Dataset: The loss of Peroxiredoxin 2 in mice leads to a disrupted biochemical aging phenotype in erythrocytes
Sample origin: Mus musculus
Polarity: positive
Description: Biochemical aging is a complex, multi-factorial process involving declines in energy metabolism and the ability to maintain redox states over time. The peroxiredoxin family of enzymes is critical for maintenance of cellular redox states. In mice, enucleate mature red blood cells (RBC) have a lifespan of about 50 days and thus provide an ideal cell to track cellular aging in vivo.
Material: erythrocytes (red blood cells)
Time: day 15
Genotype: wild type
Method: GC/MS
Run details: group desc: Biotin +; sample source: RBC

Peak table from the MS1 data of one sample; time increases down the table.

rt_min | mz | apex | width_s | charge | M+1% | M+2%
6.90 | 189.2 | 1.5e5 | 1 | - | - | -
6.90 | 132.1 | 1.5e5 | 2 | - | - | -
6.90 | 306.2 | 1.1e5 | 1 | - | - | -
6.90 | 145.6 | 1.1e5 | 2 | - | - | -
6.90 | 99.3 | 9.8e4 | 1 | - | - | -
6.90 | 215.2 | 8.7e4 | 2 | - | - | -
6.90 | 221.1 | 6.5e4 | 1 | - | - | -
6.90 | 190.1 | 6.2e4 | 1 | - | - | -
6.90 | 163.3 | 6.1e4 | 2 | - | - | -
6.91 | 216.2 | 1.9e5 | 2 | - | - | -
6.91 | 114.2 | 1.3e5 | 1 | - | - | -
6.91 | 182.2 | 1.1e5 | 1 | - | - | -
6.91 | 117.1 | 1.1e5 | 2 | - | - | -
6.91 | 101.1 | 1.0e5 | 2 | - | - | -
6.91 | 115.2 | 9.9e4 | 2 | - | - | -
6.91 | 58.1 | 8.7e4 | 2 | - | - | -
6.91 | 103.1 | 8.7e4 | 1 | - | - | -
6.91 | 192.5 | 7.1e4 | 2 | - | - | -
6.91 | 200.1 | 6.9e4 | 1 | - | - | -
6.91 | 102.2 | 6.0e4 | 2 | - | - | -
6.91 | 239.3 | 2.4e5 | 1 | - | - | -
6.91 | 133.0 | 2.0e5 | 2 | - | - | -
6.91 | 59.1 | 1.7e5 | 2 | - | - | -
6.91 | 70.1 | 1.3e5 | 1 | - | - | -
6.91 | 167.2 | 9.9e4 | 1 | - | - | -
6.91 | 130.4 | 8.6e4 | 2 | - | - | -
6.91 | 98.1 | 8.5e4 | 1 | - | - | -
6.91 | 131.1 | 8.1e4 | 3 | - | - | -
6.91 | 134.0 | 7.7e4 | 2 | - | - | -
6.91 | 181.2 | 7.0e4 | 1 | - | - | -
6.91 | 169.0 | 6.7e4 | 1 | - | - | -
6.91 | 112.3 | 6.5e4 | 2 | - | - | -
6.91 | 61.1 | 6.3e4 | 1 | - | - | -
6.91 | 299.1 | 5.9e4 | 4 | - | - | -
6.91 | 214.1 | 5.9e4 | 1 | - | - | -
6.92 | 146.2 | 1.2e5 | 2 | - | - | -
6.92 | 86.0 | 9.3e4 | 1 | - | - | -
6.92 | 128.3 | 8.1e4 | 2 | - | - | -
6.92 | 84.1 | 7.9e4 | 2 | - | - | -
6.92 | 172.2 | 6.4e4 | 2 | - | - | -
6.92 | 96.1 | 6.7e4 | 4 | - | - | -
6.93 | 76.1 | 1.1e5 | 6 | - | - | -
6.94 | 215.3 | 8.7e4 | 1 | - | - | -
6.94 | 146.6 | 9.7e4 | 1 | - | - | -
6.95 | 76.8 | 2.0e5 | 2 | - | - | -
6.95 | 221.2 | 2.2e5 | 1 | - | - | -
6.95 | 71.9 | 9.6e4 | 2 | - | - | -
6.96 | 193.2 | 8.1e4 | 2 | - | - | -
6.96 | 206.6 | 2.4e5 | 3 | - | - | -
6.97 | 191.1 | 8.6e4 | 7 | - | - | -
6.97 | 119.9 | 7.5e4 | 2 | - | - | -
6.98 | 280.8 | 6.5e4 | 2 | - | - | -
7.00 | 146.7 | 1.9e5 | 1 | - | - | -
7.03 | 117.0 | 1.5e5 | 2 | 1 | 16 | -
7.03 | 172.2 | 1.9e5 | 1 | 1 | 18 | -
7.03 | 126.2 | 1.3e5 | 1 | - | - | -
7.03 | 74.1 | 1.2e5 | 2 | - | - | -
7.03 | 71.4 | 1.2e5 | 2 | - | - | -
7.03 | 100.2 | 1.2e5 | 1 | - | - | -
7.03 | 115.2 | 1.0e5 | 1 | - | - | -
7.03 | 130.0 | 9.8e4 | 2 | - | - | -
7.03 | 56.1 | 8.5e4 | 1 | - | - | -
7.03 | 98.1 | 8.0e4 | 2 | - | - | -
7.03 | 116.3 | 7.6e4 | 1 | - | - | -
7.03 | 101.0 | 6.8e4 | 1 | - | - | -
7.03 | 214.2 | 6.7e4 | 1 | - | - | -
7.04 | 69.0 | 1.2e5 | 6 | - | - | -
7.04 | 58.1 | 1.2e5 | 1 | - | - | -
7.04 | 59.1 | 9.0e4 | 2 | - | - | -
7.04 | 70.2 | 7.8e4 | 1 | - | - | -
7.04 | 215.4 | 7.5e4 | 2 | - | - | -
7.04 | 117.1 | 1.1e5 | 2 | - | - | -
7.05 | 193.2 | 7.9e4 | 1 | - | - | -
7.05 | 206.4 | 1.0e5 | 2 | - | - | -
7.06 | 149.0 | 9.2e4 | 1 | - | - | -
7.07 | 209.1 | 7.9e4 | 3 | - | - | -
7.08 | 208.1 | 1.6e5 | 6 | - | - | -
7.08 | 155.2 | 1.1e5 | 1 | - | - | -
7.08 | 56.1 | 1.2e5 | 2 | - | - | -
7.09 | 112.2 | 2.5e5 | 1 | 1 | 8 | -
7.09 | 96.1 | 1.8e5 | 1 | - | - | -
7.10 | 118.2 | 8.1e4 | 1 | - | - | -
7.10 | 59.2 | 8.0e4 | 1 | - | - | -
7.10 | 133.1 | 6.7e4 | 2 | - | - | -
7.11 | 219.2 | 2.2e5 | 1 | - | - | -
7.11 | 117.1 | 1.5e5 | 1 | - | - | -
7.11 | 71.8 | 1.1e5 | 2 | - | - | -
7.11 | 101.1 | 9.2e4 | 1 | - | - | -
7.11 | 221.2 | 8.5e4 | 2 | - | - | -
7.11 | 292.3 | 8.1e4 | 1 | 1 | 24 | -
7.11 | 69.4 | 7.2e4 | 1 | - | - | -
7.11 | 116.2 | 6.9e4 | 2 | - | - | -
7.11 | 146.0 | 6.3e4 | 3 | - | - | -
7.11 | 220.4 | 6.2e4 | 2 | - | - | -
7.11 | 100.1 | 5.9e4 | 2 | - | - | -
7.11 | 291.4 | 6.6e4 | 1 | - | - | -
7.11 | 57.2 | 6.4e4 | 4 | - | - | -
7.12 | 281.1 | 1.3e5 | 1 | - | - | -
7.12 | 191.2 | 8.0e4 | 1 | - | - | -
7.13 | 146.6 | 1.3e5 | 3 | - | - | -
7.15 | 206.5 | 1.1e5 | 5 | - | - | -
7.16 | 132.7 | 7.0e4 | 2 | - | - | -
7.16 | 192.1 | 6.5e4 | 4 | - | - | -
7.17 | 96.3 | 6.2e4 | 2 | - | - | -
7.17 | 188.1 | 6.2e4 | 4 | - | - | -
7.21 | 72.2 | 1.2e5 | 2 | - | - | -
7.21 | 191.1 | 1.1e5 | 2 | - | - | -
7.22 | 281.1 | 1.0e5 | 5 | - | - | -
7.23 | 208.8 | 6.6e4 | 1 | - | - | -
7.24 | 96.1 | 7.8e4 | 2 | - | - | -
7.25 | 282.1 | 6.3e4 | 1 | - | - | -
7.25 | 206.4 | 8.1e4 | 3 | - | - | -
7.26 | 192.2 | 6.7e4 | 3 | - | - | -
7.26 | 131.0 | 5.9e4 | 1 | - | - | -
7.26 | 189.3 | 7.5e4 | 2 | - | - | -
7.26 | 146.3 | 1.0e5 | 3 | - | - | -
7.27 | 69.0 | 7.9e4 | 8 | - | - | -
7.29 | 191.2 | 1.1e5 | 2 | - | - | -
7.29 | 280.9 | 8.6e4 | 1 | - | - | -
7.31 | 133.0 | 7.3e4 | 7 | - | - | -
7.31 | 148.1 | 1.3e5 | 2 | - | - | -
7.31 | 56.1 | 6.6e4 | 2 | - | - | -
7.32 | 114.4 | 9.3e4 | 1 | - | - | -
7.32 | 74.0 | 9.1e4 | 4 | - | - | -
7.32 | 270.2 | 7.1e4 | 2 | - | - | -
7.32 | 120.1 | 6.8e4 | 1 | - | - | -
7.32 | 131.1 | 6.2e4 | 2 | - | - | -
7.33 | 78.1 | 5.9e4 | 1 | - | - | -
7.33 | 72.3 | 1.4e5 | 2 | - | - | -
7.33 | 146.0 | 7.0e4 | 1 | - | - | -
7.34 | 206.3 | 9.4e4 | 2 | - | - | -
7.36 | 149.2 | 8.5e4 | 1 | - | - | -
7.36 | 59.1 | 6.0e4 | 2 | - | - | -
7.36 | 299.1 | 8.1e4 | 1 | - | - | -
7.39 | 209.1 | 8.7e4 | 3 | 1 | 22 | -
7.39 | 244.2 | 7.0e4 | 1 | - | - | -
7.39 | 156.1 | 6.5e4 | 1 | - | - | -
7.40 | 76.4 | 9.6e4 | 4 | - | - | -
7.40 | 59.1 | 6.9e4 | 4 | - | - | -
7.41 | 125.1 | 2.2e5 | 2 | - | - | -
7.41 | 124.0 | 1.0e5 | 2 | - | - | -
7.41 | 133.1 | 1.0e5 | 2 | - | - | -
7.41 | 74.2 | 9.7e4 | 3 | - | - | -
7.41 | 96.0 | 9.2e4 | 2 | - | - | -
7.41 | 56.1 | 1.4e5 | 1 | - | - | -
7.41 | 124.6 | 9.1e4 | 1 | - | - | -
7.41 | 146.3 | 8.5e4 | 2 | - | - | -
7.41 | 70.1 | 7.6e4 | 1 | - | - | -
7.41 | 55.2 | 6.6e4 | 1 | - | - | -
7.41 | 68.1 | 6.3e4 | 2 | - | - | -
7.41 | 96.5 | 7.6e4 | 2 | - | - | -
7.41 | 110.2 | 6.6e4 | 2 | - | - | -
7.44 | 146.7 | 1.9e5 | 2 | - | - | -
7.44 | 206.3 | 7.5e4 | 2 | - | - | -
7.46 | 117.0 | 6.0e4 | 1 | - | - | -
7.46 | 191.2 | 6.7e4 | 2 | - | - | -
7.46 | 299.2 | 6.7e4 | 3 | - | - | -
7.46 | 120.1 | 5.9e4 | 4 | - | - | -
7.47 | 281.2 | 1.1e5 | 4 | - | - | -
7.47 | 133.2 | 7.4e4 | 2 | - | - | -
7.47 | 266.9 | 7.2e4 | 1 | - | - | -
7.48 | 193.2 | 6.4e4 | 6 | - | - | -
7.51 | 149.2 | 8.3e4 | 2 | - | - | -
7.51 | 55.1 | 6.0e4 | 2 | - | - | -
7.51 | 131.0 | 5.9e4 | 1 | - | - | -
7.51 | 148.1 | 9.9e4 | 2 | - | - | -
7.52 | 209.1 | 9.8e4 | 1 | - | - | -
7.52 | 69.2 | 7.8e4 | 1 | - | - | -
7.53 | 115.2 | 7.7e4 | 1 | - | - | -
7.54 | 191.1 | 9.8e4 | 1 | - | - | -
7.54 | 193.1 | 7.5e4 | 1 | - | - | -
7.54 | 133.0 | 8.7e4 | 3 | - | - | -
7.59 | 74.2 | 1.3e5 | 2 | - | - | -
7.60 | 206.4 | 9.3e4 | 3 | - | - | -
7.60 | 191.1 | 9.0e4 | 4 | - | - | -
7.61 | 115.2 | 7.1e4 | 1 | - | - | -
7.62 | 133.2 | 6.6e4 | 2 | - | - | -
7.63 | 149.1 | 6.1e4 | 3 | - | - | -
7.64 | 76.1 | 7.4e4 | 6 | - | - | -
7.65 | 70.1 | 6.7e4 | 2 | - | - | -
7.66 | 146.3 | 1.4e5 | 3 | - | - | -
7.66 | 188.2 | 1.3e5 | 1 | - | - | -
7.66 | 131.2 | 6.9e4 | 3 | - | - | -
7.67 | 230.3 | 2.1e5 | 1 | - | - | -
7.67 | 208.1 | 1.2e5 | 2 | - | - | -
7.67 | 231.2 | 6.6e4 | 1 | - | - | -
7.67 | 96.2 | 1.1e5 | 1 | - | - | -
7.68 | 162.8 | 1.1e5 | 1 | - | - | -
7.68 | 192.2 | 6.3e4 | 4 | - | - | -
7.68 | 52.3 | 6.9e4 | 1 | - | - | -
7.69 | 163.2 | 1.3e5 | 1 | 1 | 11 | 12
7.69 | 117.0 | 7.2e4 | 1 | - | - | -
7.69 | 135.1 | 7.3e4 | 1 | - | - | -
7.70 | 69.0 | 8.7e4 | 5 | - | - | -
7.71 | 77.3 | 8.3e4 | 1 | - | - | -
7.73 | 205.9 | 9.7e4 | 2 | - | - | -
7.73 | 206.6 | 1.5e5 | 2 | - | - | -
7.74 | 72.2 | 2.1e5 | 2 | - | - | -
7.74 | 71.1 | 2.4e5 | 1 | - | - | -
7.74 | 58.1 | 7.4e4 | 2 | - | - | -
7.74 | 221.1 | 6.3e4 | 2 | - | - | -
7.75 | 149.2 | 8.7e4 | 2 | - | - | -
7.75 | 327.1 | 7.2e4 | 1 | - | - | -
7.78 | 76.1 | 8.8e4 | 8 | - | - | -
7.80 | 66.1 | 8.8e4 | 2 | - | - | -
7.80 | 205.8 | 7.3e4 | 2 | - | - | -
7.80 | 251.1 | 7.2e4 | 1 | 1 | 21 | -
7.81 | 149.1 | 9.0e4 | 3 | - | - | -
7.81 | 150.2 | 7.2e4 | 2 | - | - | -
7.81 | 176.9 | 6.0e4 | 1 | - | - | -
7.81 | 151.1 | 2.1e5 | 1 | - | - | -
7.81 | 131.2 | 6.5e4 | 4 | - | - | -
7.83 | 191.2 | 2.5e5 | 1 | - | - | -
7.83 | 78.9 | 1.6e5 | 2 | 1 | 11 | 15
7.83 | 55.1 | 1.5e5 | 2 | - | - | -
7.83 | 119.1 | 1.5e5 | 1 | - | - | -
7.83 | 117.1 | 1.2e5 | 1 | - | - | -
7.83 | 146.1 | 1.2e5 | 3 | - | - | -
7.83 | 70.1 | 9.3e4 | 2 | - | - | -
7.83 | 71.7 | 8.8e4 | 1 | - | - | -
7.83 | 64.4 | 7.1e4 | 2 | - | - | -
7.83 | 188.8 | 7.0e4 | 1 | - | - | -
7.83 | 78.1 | 2.8e5 | 1 | - | - | -
7.83 | 104.2 | 1.6e5 | 1 | - | - | -
7.83 | 148.2 | 1.5e5 | 3 | - | - | -
7.83 | 285.0 | 1.4e5 | 2 | 1 | 25 | -
7.83 | 89.0 | 1.4e5 | 1 | - | - | -
7.83 | 221.1 | 1.3e5 | 1 | 1 | 14 | -
7.83 | 115.2 | 1.2e5 | 2 | - | - | -
7.83 | 69.0 | 1.1e5 | 2 | - | - | -
7.83 | 56.1 | 9.9e4 | 2 | - | - | -
7.83 | 79.3 | 9.8e4 | 2 | - | - | -
7.83 | 209.1 | 9.6e4 | 4 | - | - | -
7.83 | 265.2 | 9.2e4 | 2 | - | - | -
7.83 | 103.3 | 9.0e4 | 2 | - | - | -
7.83 | 134.0 | 8.4e4 | 2 | - | - | -
7.83 | 284.2 | 8.1e4 | 2 | - | - | -
7.83 | 106.0 | 7.6e4 | 1 | - | - | -
7.83 | 308.2 | 6.4e4 | 2 | - | - | -
7.83 | 51.2 | 6.4e4 | 2 | - | - | -
7.83 | 72.3 | 2.6e5 | 2 | - | - | -
7.83 | 168.0 | 8.6e4 | 1 | - | - | -
7.83 | 280.4 | 6.7e4 | 3 | - | - | -
7.84 | 206.1 | 7.3e4 | 2 | - | - | -
7.86 | 206.5 | 1.1e5 | 3 | - | - | -
7.86 | 169.7 | 8.0e4 | 1 | - | - | -
7.86 | 170.3 | 6.9e4 | 2 | - | - | -
7.86 | 170.1 | 1.4e5 | 1 | - | - | -
7.87 | 134.1 | 6.6e4 | 2 | - | - | -
7.87 | 72.1 | 1.3e5 | 2 | - | - | -
7.87 | 59.1 | 7.4e4 | 2 | - | - | -
7.88 | 146.5 | 2.1e5 | 2 | - | - | -
7.88 | 133.1 | 1.4e5 | 2 | - | - | -
7.88 | 55.0 | 1.3e5 | 1 | - | - | -
7.88 | 149.1 | 1.1e5 | 1 | - | - | -
7.88 | 233.3 | 1.1e5 | 1 | 1 | 24 | 25
7.88 | 130.9 | 8.3e4 | 1 | - | - | -
7.88 | 245.0 | 7.8e4 | 1 | - | - | -
7.88 | 191.1 | 1.5e5 | 2 | - | - | -
7.88 | 232.7 | 8.0e4 | 1 | - | - | -
7.88 | 192.3 | 6.0e4 | 5 | - | - | -
7.89 | 190.8 | 6.8e4 | 2 | - | - | -
7.92 | 205.7 | 6.0e4 | 3 | - | - | -
7.92 | 132.8 | 8.7e4 | 6 | - | - | -
7.94 | 72.7 | 2.2e5 | 2 | - | - | -
7.97 | 69.0 | 1.2e5 | 2 | - | - | -
7.97 | 74.3 | 1.1e5 | 2 | - | - | -
7.97 | 96.1 | 7.3e4 | 5 | - | - | -
7.98 | 133.1 | 8.4e4 | 2 | - | - | -
7.99 | 190.7 | 6.0e4 | 3 | - | - | -
8.00 | 146.3 | 9.2e4 | 2 | - | - | -
8.00 | 193.0 | 7.7e4 | 2 | - | - | -
8.00 | 68.8 | 7.0e4 | 1 | - | - | -
8.00 | 221.1 | 7.4e4 | 1 | - | - | -
8.02 | 132.8 | 7.0e4 | 2 | - | - | -
8.05 | 281.1 | 1.1e5 | 3 | - | - | -
8.07 | 146.5 | 1.9e5 | 2 | - | - | -
8.07 | 192.3 | 8.5e4 | 3 | - | - | -
8.07 | 194.3 | 2.1e5 | 2 | - | - | -
8.07 | 76.1 | 2.0e5 | 2 | - | - | -
8.07 | 208.1 | 1.8e5 | 2 | - | - | -
8.07 | 298.3 | 1.3e5 | 1 | - | - | -
8.07 | 102.2 | 8.1e4 | 2 | - | - | -
8.07 | 180.1 | 2.1e5 | 1 | - | - | -
8.07 | 193.2 | 1.7e5 | 2 | - | - | -
8.07 | 103.0 | 1.3e5 | 1 | - | - | -
8.07 | 71.2 | 1.2e5 | 2 | - | - | -
8.07 | 179.2 | 1.2e5 | 1 | - | - | -
8.07 | 104.0 | 1.1e5 | 2 | - | - | -
8.07 | 58.2 | 9.3e4 | 1 | - | - | -
8.07 | 59.1 | 9.3e4 | 2 | - | - | -
8.07 | 78.1 | 8.5e4 | 2 | - | - | -
8.07 | 117.0 | 7.5e4 | 1 | - | - | -
8.07 | 70.2 | 7.2e4 | 2 | - | - | -
8.08 | 178.2 | 1.0e5 | 1 | - | - | -
8.08 | 130.9 | 9.4e4 | 3 | - | - | -
8.08 | 91.1 | 6.6e4 | 2 | - | - | -
8.08 | 206.3 | 1.2e5 | 2 | - | - | -
8.09 | 145.3 | 6.2e4 | 2 | - | - | -
8.10 | 205.2 | 8.1e4 | 3 | - | - | -
8.12 | 202.3 | 9.0e4 | 2 | - | - | -
8.12 | 218.3 | 2.8e5 | 2 | 1 | 16 | -
8.12 | 231.2 | 2.1e5 | 1 | - | - | -
8.12 | 100.2 | 1.7e5 | 1 | - | - | -
8.12 | 188.3 | 9.8e4 | 2 | - | - | -
8.12 | 204.0 | 7.8e4 | 2 | - | - | -
8.12 | 216.3 | 7.4e4 | 1 | - | - | -
8.12 | 299.1 | 6.0e4 | 1 | - | - | -
8.12 | 117.1 | 5.9e4 | 1 | - | - | -
8.14 | 120.2 | 6.4e4 | 3 | - | - | -
8.14 | 192.0 | 7.2e4 | 1 | - | - | -
8.14 | 55.2 | 8.4e4 | 3 | - | - | -
8.14 | 100.1 | 6.0e4 | 2 | - | - | -
8.14 | 97.2 | 6.0e4 | 1 | - | - | -
8.15 | 59.1 | 1.5e5 | 2 | - | - | -
8.15 | 133.1 | 1.4e5 | 2 | - | - | -
8.15 | 145.9 | 1.3e5 | 2 | - | - | -
8.15 | 131.2 | 1.2e5 | 1 | - | - | -
8.15 | 55.0 | 1.2e5 | 2 | - | - | -
8.15 | 65.9 | 9.7e4 | 2 | - | - | -
8.15 | 257.4 | 8.0e4 | 1 | - | - | -
8.15 | 68.5 | 7.6e4 | 1 | - | - | -
8.15 | 214.2 | 7.1e4 | 1 | - | - | -
8.15 | 228.2 | 1.5e5 | 2 | - | - | -
8.15 | 58.1 | 1.5e5 | 2 | - | - | -
8.15 | 153.8 | 1.1e5 | 1 | - | - | -
8.15 | 146.3 | 1.1e5 | 2 | - | - | -
8.15 | 71.2 | 6.9e4 | 2 | - | - | -
8.15 | 57.1 | 6.9e4 | 1 | - | - | -
8.15 | 121.4 | 6.6e4 | 1 | - | - | -
8.15 | 229.1 | 6.5e4 | 3 | - | - | -
8.15 | 99.3 | 6.0e4 | 2 | - | - | -
8.16 | 140.1 | 8.9e4 | 2 | - | - | -
8.17 | 96.9 | 6.0e4 | 1 | - | - | -
8.19 | 98.2 | 6.6e4 | 2 | - | - | -
8.19 | 148.2 | 8.0e4 | 3 | - | - | -
8.19 | 96.1 | 6.9e4 | 3 | - | - | -
8.21 | 131.2 | 6.7e4 | 2 | - | - | -
8.22 | 146.7 | 1.8e5 | 2 | - | - | -
8.22 | 314.2 | 6.0e4 | 1 | - | - | -
8.24 | 191.1 | 9.1e4 | 4 | - | - | -
8.26 | 208.1 | 1.4e5 | 2 | - | - | -
8.27 | 205.2 | 7.2e4 | 3 | - | - | -
8.29 | 55.2 | 5.9e4 | 1 | - | - | -
8.29 | 221.3 | 9.8e4 | 2 | - | - | -
8.29 | 281.1 | 1.1e5 | 3 | - | - | -
8.29 | 192.0 | 6.0e4 | 1 | - | - | -
8.30 | 263.3 | 2.3e5 | 1 | 1 | 27 | -
8.30 | 206.3 | 8.8e4 | 5 | - | - | -
8.31 | 133.1 | 6.5e4 | 5 | - | - | -
8.31 | 147.6 | 1.3e5 | 1 | - | - | -
8.34 | 209.2 | 7.9e4 | 2 | - | - | -
8.34 | 72.1 | 7.3e4 | 6 | - | - | -
8.35 | 146.5 | 6.8e4 | 2 | - | - | -
8.38 | 191.0 | 9.2e4 | 1 | - | - | -
8.38 | 143.1 | 1.1e5 | 1 | - | - | -
8.38 | 74.1 | 9.9e4 | 2 | - | - | -
8.38 | 314.2 | 1.3e5 | 1 | 1 | 34 | -
8.38 | 114.2 | 1.1e5 | 1 | - | - | -
8.38 | 329.3 | 1.1e5 | 1 | - | - | -
8.38 | 100.1 | 8.7e4 | 1 | - | - | -
8.38 | 330.2 | 6.7e4 | 1 | - | - | -
8.39 | 148.3 | 6.3e4 | 2 | - | - | -
8.41 | 66.1 | 7.9e4 | 3 | - | - | -
8.42 | 120.0 | 6.8e4 | 1 | - | - | -
8.43 | 148.1 | 9.1e4 | 5 | - | - | -
8.43 | 206.6 | 1.5e5 | 2 | - | - | -
8.43 | 281.1 | 8.4e4 | 6 | - | - | -
8.44 | 281.4 | 6.2e4 | 2 | - | - | -
8.45 | 190.7 | 6.2e4 | 4 | - | - | -
8.45 | 149.1 | 6.1e4 | 1 | - | - | -
8.46 | 57.3 | 6.1e4 | 1 | - | - | -
8.46 | 206.6 | 1.5e5 | 2 | - | - | -
8.47 | 146.3 | 1.1e5 | 1 | - | - | -
8.48 | 260.3 | 1.8e5 | 1 | 1 | 25 | -
8.48 | 74.1 | 8.0e4 | 1 | - | - | -
8.48 | 66.0 | 6.8e4 | 1 | - | - | -
8.49 | 72.1 | 7.4e4 | 8 | - | - | -
8.50 | 146.6 | 1.5e5 | 1 | - | - | -
8.50 | 209.2 | 7.6e4 | 4 | - | - | -
8.50 | 77.1 | 1.2e5 | 3 | - | - | -
8.51 | 75.1 | 2.1e5 | 18 | - | - | -
8.51 | 133.1 | 9.4e4 | 2 | - | - | -
8.52 | 206.1 | 8.9e4 | 6 | - | - | -
8.52 | 299.2 | 6.0e4 | 3 | - | - | -
8.53 | 298.9 | 7.8e4 | 2 | - | - | -
8.53 | 69.0 | 8.2e4 | 3 | - | - | -
8.53 | 96.0 | 7.0e4 | 2 | - | - | -
8.53 | 146.3 | 6.2e4 | 2 | - | - | -
8.56 | 76.4 | 7.1e4 | 1 | - | - | -
8.57 | 96.0 | 7.3e4 | 1 | - | - | -
8.57 | 58.1 | 6.1e4 | 1 | - | - | -
8.60 | 76.1 | 9.7e4 | 1 | - | - | -
8.65 | 145.9 | 5.9e4 | 4 | - | - | -
8.66 | 134.9 | 7.9e4 | 1 | - | - | -
8.67 | 369.2 | 2.7e5 | 1 | - | - | -
8.67 | 299.2 | 2.2e5 | 1 | 1 | 19 | 17
8.67 | 217.2 | 1.3e5 | 1 | 1 | 21 | -
8.67 | 267.0 | 7.2e4 | 1 | - | - | -
8.67 | 133.1 | 1.1e5 | 3 | - | - | -
